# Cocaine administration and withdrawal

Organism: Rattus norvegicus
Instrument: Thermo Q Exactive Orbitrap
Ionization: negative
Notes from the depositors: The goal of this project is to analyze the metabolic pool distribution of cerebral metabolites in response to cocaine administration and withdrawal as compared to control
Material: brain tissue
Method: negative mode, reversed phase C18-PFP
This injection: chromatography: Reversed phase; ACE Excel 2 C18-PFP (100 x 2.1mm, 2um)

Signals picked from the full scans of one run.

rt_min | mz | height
6.05 | 480.5 | 1.4e4
6.05 | 391.4 | 1.3e4
6.05 | 928.0 | 1.2e4
6.05 | 250.2 | 8.2e3
6.05 | 479.6 | 6.9e3
6.05 | 997.4 | 6.4e3
6.05 | 993.5 | 6.0e3
6.06 | 941.5 | 2.2e4
6.06 | 825.6 | 2.2e4
6.06 | 931.3 | 1.5e4
6.06 | 919.0 | 1.4e4
6.06 | 434.8 | 1.3e4
6.06 | 937.3 | 1.2e4
6.06 | 853.7 | 1.1e4
6.06 | 905.0 | 1.1e4
6.06 | 712.7 | 8.7e3
6.06 | 607.7 | 8.0e3
6.06 | 298.4 | 7.4e3
6.06 | 493.4 | 7.2e3
6.06 | 934.1 | 6.3e3
6.06 | 799.4 | 5.6e3
6.06 | 329.4 | 3.1e4
6.06 | 906.3 | 1.4e4
6.06 | 920.0 | 1.4e4
6.06 | 757.7 | 1.3e4
6.06 | 881.9 | 1.3e4
6.06 | 818.6 | 1.3e4
6.06 | 343.4 | 1.2e4
6.06 | 668.5 | 1.1e4
6.06 | 682.5 | 7.6e3
6.06 | 993.0 | 7.3e3
6.06 | 299.3 | 7.1e3
6.06 | 840.7 | 6.2e3
6.06 | 802.4 | 6.2e3
6.06 | 641.6 | 5.4e3
6.06 | 609.3 | 5.4e3
6.07 | 793.5 | 2.1e4
6.07 | 674.8 | 1.5e4
6.07 | 827.8 | 1.0e4
6.07 | 923.1 | 1.0e4
